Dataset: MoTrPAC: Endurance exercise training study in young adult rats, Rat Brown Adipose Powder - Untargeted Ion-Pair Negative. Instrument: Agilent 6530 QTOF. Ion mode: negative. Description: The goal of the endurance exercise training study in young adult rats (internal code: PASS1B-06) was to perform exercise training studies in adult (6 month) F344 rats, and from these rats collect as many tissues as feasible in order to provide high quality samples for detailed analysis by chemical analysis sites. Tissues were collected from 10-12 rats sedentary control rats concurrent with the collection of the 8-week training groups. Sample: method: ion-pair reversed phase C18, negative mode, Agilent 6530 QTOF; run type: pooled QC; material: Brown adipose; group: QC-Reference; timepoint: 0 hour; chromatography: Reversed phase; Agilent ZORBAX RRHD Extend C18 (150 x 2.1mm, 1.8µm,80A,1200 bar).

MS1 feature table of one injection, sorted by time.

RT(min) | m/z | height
1.24 | 345.143 | 6.6e3
1.24 | 471.151 | 6.2e3
1.24 | 528.106 | 6.1e3
1.24 | 573.218 | 6.0e3
1.24 | 895.314 | 5.7e3
1.24 | 127.051 | 5.1e3
1.24 | 792.245 | 3.8e3
1.24 | 1160.247 | 2.2e3
1.24 | 794.105 | 2.1e3
1.24 | 640.214 | 2.0e3
1.24 | 407.181 | 1.7e3
1.26 | 653.121 | 5.9e3
1.26 | 721.180 | 5.2e3
1.26 | 903.151 | 4.4e3
1.26 | 846.196 | 4.3e3
1.26 | 339.063 | 4.2e3
1.26 | 971.210 | 4.0e3
1.26 | 778.136 | 3.9e3
1.26 | 432.130 | 3.3e3
1.26 | 365.115 | 3.2e3
1.26 | 1096.223 | 3.2e3
1.26 | 375.155 | 2.9e3
1.26 | 890.240 | 2.6e3
1.26 | 660.157 | 2.5e3
1.28 | 374.037 | 7.2e3
1.28 | 839.122 | 6.6e3
1.28 | 521.033 | 5.4e3
1.28 | 714.108 | 5.4e3
1.28 | 616.131 | 5.0e3
1.28 | 866.160 | 3.8e3
1.28 | 741.145 | 3.8e3
1.28 | 771.064 | 3.4e3
1.28 | 896.079 | 3.3e3
1.28 | 873.232 | 3.2e3
1.28 | 646.048 | 3.1e3
1.28 | 1123.260 | 3.0e3
1.28 | 998.245 | 2.8e3
1.28 | 1089.151 | 2.8e3
1.28 | 748.218 | 1.9e3
1.28 | 394.111 | 1.9e3
